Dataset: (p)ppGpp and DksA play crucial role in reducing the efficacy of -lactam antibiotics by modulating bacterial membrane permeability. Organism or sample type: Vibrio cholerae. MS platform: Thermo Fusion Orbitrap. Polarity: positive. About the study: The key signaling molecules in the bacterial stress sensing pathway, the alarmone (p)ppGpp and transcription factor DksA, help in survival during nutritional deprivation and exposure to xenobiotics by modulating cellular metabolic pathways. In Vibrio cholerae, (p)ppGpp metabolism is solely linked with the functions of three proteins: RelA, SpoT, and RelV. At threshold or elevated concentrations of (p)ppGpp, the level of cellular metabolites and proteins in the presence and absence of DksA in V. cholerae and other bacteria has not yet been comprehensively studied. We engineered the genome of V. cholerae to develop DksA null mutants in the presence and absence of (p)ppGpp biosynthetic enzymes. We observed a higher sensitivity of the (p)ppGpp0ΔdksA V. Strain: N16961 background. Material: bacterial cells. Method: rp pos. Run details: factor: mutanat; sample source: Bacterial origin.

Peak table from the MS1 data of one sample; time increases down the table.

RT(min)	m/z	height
1.82	207.2108	5.2e3
1.82	205.1223	4.6e3
1.82	143.0816	4.5e3
1.82	158.0812	4.0e3
1.85	99.1170	1.7e4
1.85	463.1309	1.6e4
1.85	248.9674	5.8e3
1.85	201.1849	5.2e3
1.85	117.0547	5.1e3
1.85	163.0390	4.6e3
1.85	368.0855	4.6e3
1.85	141.0139	4.5e3
1.85	107.9669	3.3e3
1.87	162.0583	2.5e4
1.87	290.1348	1.1e4
1.87	307.1904	6.3e3
1.87	100.0394	4.0e3
1.90	333.0789	1.5e4
1.90	86.9929	1.4e4
1.90	77.0599	1.1e4
1.90	185.1900	1.0e4
1.90	166.0724	9.8e3
1.90	184.0581	8.1e3
1.90	129.0546	5.9e3
1.90	128.1152	5.5e3
1.90	226.1590	3.9e3
1.90	252.1887	3.4e3
1.93	183.1744	1.4e4
1.93	91.0391	8.0e3
1.93	233.1132	6.9e3
1.93	282.2793	5.6e3
1.93	332.1452	5.1e3
1.93	215.2006	5.0e3
1.93	90.0632	4.8e3
1.93	100.1122	4.7e3
1.93	236.2090	4.7e3
1.93	91.0543	4.3e3
1.93	431.0859	4.1e3
1.93	383.1678	4.1e3
1.93	237.1843	4.1e3
1.96	148.9758	3.5e4
1.96	183.1015	7.8e3
1.96	174.1277	5.6e3
1.96	169.0860	5.5e3
1.96	115.0388	5.2e3
1.96	72.0890	3.9e3
1.96	144.1101	3.9e3
1.96	302.1721	3.8e3
1.96	219.2108	3.1e3
1.99	266.0424	3.2e4
1.99	270.0138	2.3e4
1.99	139.0503	8.8e3
1.99	218.2196	6.8e3
1.99	280.0582	6.5e3
1.99	181.1223	6.2e3
1.99	74.0683	5.5e3
1.99	175.1482	5.4e3
1.99	119.0704	4.5e3
1.99	469.0990	4.3e3
1.99	449.1214	4.3e3
1.99	106.0042	4.0e3
1.99	251.2369	4.0e3
1.99	105.9349	3.9e3
1.99	151.9746	3.4e3
2.02	170.0812	1.9e4
2.02	200.1757	1.3e4
2.02	227.9383	9.0e3
2.02	374.1031	8.1e3
2.02	235.2462	7.8e3
2.02	167.9716	6.1e3
2.02	369.3517	6.0e3
2.02	455.4073	5.7e3
2.02	97.0077	5.6e3
2.02	117.1023	4.7e3
2.02	107.0009	4.0e3
2.02	112.0839	3.9e3
2.02	158.1257	3.9e3
2.02	272.2666	3.6e3
2.02	391.1154	3.2e3
2.02	313.1987	3.2e3
2.05	157.1587	1.7e4
2.05	130.9652	1.5e4
2.05	97.0649	1.4e4
2.05	354.0575	9.5e3
2.05	163.1482	6.2e3
2.05	556.1381	5.7e3
2.05	278.1833	5.0e3
2.05	187.0965	4.6e3
2.08	183.1014	8.5e3
2.08	213.2213	8.1e3
2.08	125.1326	7.9e3
2.08	151.1482	7.7e3
2.08	171.1016	6.5e3
2.08	253.2527	6.0e3
2.08	279.0743	4.7e3
2.08	225.1486	3.9e3
2.11	136.1050	5.3e3
2.11	175.1329	4.9e3
2.11	212.0529	4.9e3
2.11	203.1431	4.2e3
2.14	249.1850	1.8e4
2.14	169.1587	1.2e4
2.14	223.1600	6.5e3
2.14	256.9904	6.4e3
2.14	188.1156	6.2e3
2.14	136.1203	4.5e3
2.14	96.0890	4.0e3
2.14	204.0866	3.4e3
2.17	162.9978	2.8e4
2.17	259.0299	2.6e4
2.17	218.9587	2.4e4
2.17	115.0391	2.3e4
2.17	290.9798	2.3e4
2.17	279.0292	2.1e4
2.17	174.9914	1.9e4
2.17	207.0080	1.7e4
2.17	87.0442	1.7e4
2.17	297.0397	1.7e4
2.17	311.0555	1.6e4
2.17	321.9983	1.6e4
2.17	187.0088	1.4e4
2.17	73.0286	1.0e4
2.17	220.9969	9.7e3
2.17	249.9771	9.6e3
2.17	373.1900	8.8e3
2.17	183.1015	8.4e3
2.17	303.0065	8.2e3
2.17	281.0120	7.8e3
2.17	430.0886	6.6e3
2.17	193.0020	6.5e3
2.17	129.0547	6.2e3
2.17	208.9299	5.3e3
2.17	329.0056	4.4e3
2.20	286.0898	1.7e4
2.20	281.0245	1.3e4
2.20	281.0512	1.2e4
2.20	133.1012	1.1e4
2.20	296.9894	1.1e4
2.20	141.0910	1.0e4
2.20	119.0340	9.8e3
2.20	221.0236	9.7e3
2.20	235.9614	7.7e3
2.20	194.1621	5.9e3
2.20	156.9809	5.7e3
2.20	246.0973	5.4e3
2.20	264.1079	4.9e3
2.20	165.1275	4.8e3
2.20	680.1098	4.6e3
2.20	173.0806	3.5e3
2.23	299.2945	9.6e3
2.23	108.0809	9.0e3
2.23	79.0544	8.3e3
2.23	203.0811	7.7e3
2.23	238.9799	5.0e3
2.23	100.1122	4.3e3
2.23	115.0503	3.1e3
2.26	348.0705	2.0e4
2.26	199.2056	1.4e4
2.26	227.2370	1.2e4
2.26	356.0693	1.1e4
2.26	225.0430	7.1e3
2.26	86.0602	6.0e3
2.26	237.1838	5.5e3
2.26	297.2789	4.7e3
2.26	239.1490	4.1e3
2.26	112.0758	4.0e3
2.26	141.0659	4.0e3
2.26	178.9638	3.9e3
2.26	143.0340	3.1e3
2.26	251.2006	2.9e3
2.29	239.0950	9.5e3
2.29	137.0598	6.4e3
2.29	520.1390	6.4e3
2.29	133.0347	4.6e3
2.29	131.1067	4.5e3
2.32	139.1393	4.8e3
2.35	148.9757	3.5e4
2.35	278.5726	1.9e4
2.35	129.0911	1.7e4
2.35	193.1222	6.2e3
2.35	302.1717	5.7e3
2.35	153.0547	4.7e3
2.35	140.0322	2.8e3
2.38	285.2789	1.8e4
2.38	298.0861	9.7e3
2.38	269.1609	7.3e3
2.38	193.0288	5.5e3
2.38	174.1278	4.9e3
2.38	211.1329	4.5e3
2.38	362.1388	4.0e3
2.38	250.2013	3.6e3
2.38	177.0071	2.8e3
2.41	151.0754	1.4e4
2.41	241.2046	4.5e3
2.41	163.0390	4.2e3
2.41	104.0788	3.7e3
2.41	116.0166	3.7e3
2.41	173.0799	3.4e3
2.41	292.2200	3.1e3
2.44	267.0588	1.8e4
